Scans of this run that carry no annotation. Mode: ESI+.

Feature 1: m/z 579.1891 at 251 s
```
    152.0257 ... 31
    255.0649 ... 359
    315.1046 ... 47
    447.1460 ... 93
    579.1899 ... 999
```

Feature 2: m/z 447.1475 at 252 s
```
    133.9552 ... 56
    285.0755 ... 830
    315.1046 ... 125
    447.1474 ... 999
```

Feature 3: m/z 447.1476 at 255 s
```
    120.5787 ... 43
    123.6100 ... 47
    136.4196 ... 38
    148.4987 ... 53
    148.5193 ... 89
    173.5049 ... 104
    239.3403 ... 50
    285.0755 ... 598
    315.1047 ... 118
    447.1475 ... 999
```

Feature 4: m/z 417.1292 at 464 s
```
    137.0230 ... 24
    255.0648 ... 313
    270.0523 ... 30
    285.0757 ... 999
```

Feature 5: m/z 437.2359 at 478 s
```
    139.0382 ... 144
    149.0589 ... 58
    209.0265 ... 53
    329.3772 ... 29
    437.2354 ... 999
```

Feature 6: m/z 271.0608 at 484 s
```
    91.4468 ... 41
    102.9549 ... 39
    103.7230 ... 37
    117.6304 ... 40
    164.7193 ... 44
    173.4966 ... 103
    173.5158 ... 246
    271.0601 ... 999
```

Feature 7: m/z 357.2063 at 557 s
```
    86.0960 ... 999
    166.9734 ... 25
    199.1804 ... 151
    214.2065 ... 28
```

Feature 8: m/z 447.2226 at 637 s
```
    173.4990 ... 208
    173.5184 ... 205
    285.0755 ... 999
    387.9879 ... 48
```

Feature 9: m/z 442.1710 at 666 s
```
    109.0280 ... 57
    159.0801 ... 999
    177.0906 ... 181
    404.1567 ... 41
```

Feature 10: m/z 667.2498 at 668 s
```
    147.0437 ... 999
    285.8351 ... 43
    505.2768 ... 725
```

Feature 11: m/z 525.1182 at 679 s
```
    255.0651 ... 763
    271.0602 ... 594
    399.0867 ... 999
    400.0947 ... 937
    525.1187 ... 917
```

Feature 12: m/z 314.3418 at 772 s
```
    86.1979 ... 42
    87.7821 ... 42
    106.2509 ... 43
    121.5711 ... 41
    143.5959 ... 42
    173.5109 ... 173
    186.2212 ... 421
    314.3417 ... 999
```

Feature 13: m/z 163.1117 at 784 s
```
    107.0487 ... 999
    131.0465 ... 55
```

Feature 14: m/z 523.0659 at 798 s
```
    95.9028 ... 50
    248.0783 ... 54
    269.0818 ... 76
    523.0665 ... 999
```

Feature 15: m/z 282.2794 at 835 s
```
    111.8498 ... 57
    134.0961 ... 59
    282.2788 ... 999
```

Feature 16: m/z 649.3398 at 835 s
```
    177.0780 ... 27
    326.0302 ... 34
    487.2869 ... 413
    649.3403 ... 999
```

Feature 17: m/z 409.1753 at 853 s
```
    111.1359 ... 45
    112.0869 ... 49
    389.7850 ... 51
    409.1750 ... 999
```

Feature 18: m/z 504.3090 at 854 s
```
    149.9660 ... 40
    332.2949 ... 999
    373.7888 ... 49
    434.1766 ... 123
```

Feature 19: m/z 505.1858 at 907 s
```
    321.0744 ... 105
    359.0272 ... 67
    418.9981 ... 110
    487.1700 ... 48
    505.1857 ... 999
```

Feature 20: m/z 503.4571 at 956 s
```
    110.0346 ... 48
    123.1165 ... 309
    364.3214 ... 216
    430.3678 ... 999
    503.4577 ... 263
```

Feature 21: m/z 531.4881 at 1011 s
```
    123.1165 ... 230
    392.3527 ... 266
    458.3986 ... 999
    531.4868 ... 475
```

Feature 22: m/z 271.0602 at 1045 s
```
    80.7606 ... 41
    84.1992 ... 38
    97.7595 ... 47
    123.8772 ... 44
    158.4727 ... 50
    162.3546 ... 44
    173.5018 ... 209
    173.5200 ... 113
    232.0769 ... 58
    271.0601 ... 999
```

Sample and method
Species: Sorghum bicolor
Mass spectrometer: Orbitrap Fusion
Sample: material: root; method: HSS T3 reversed-phase LC, positive ESI, Orbitrap Fusion; strain: accession PI29
Dataset: Sorghum Root Metabolomics
Repository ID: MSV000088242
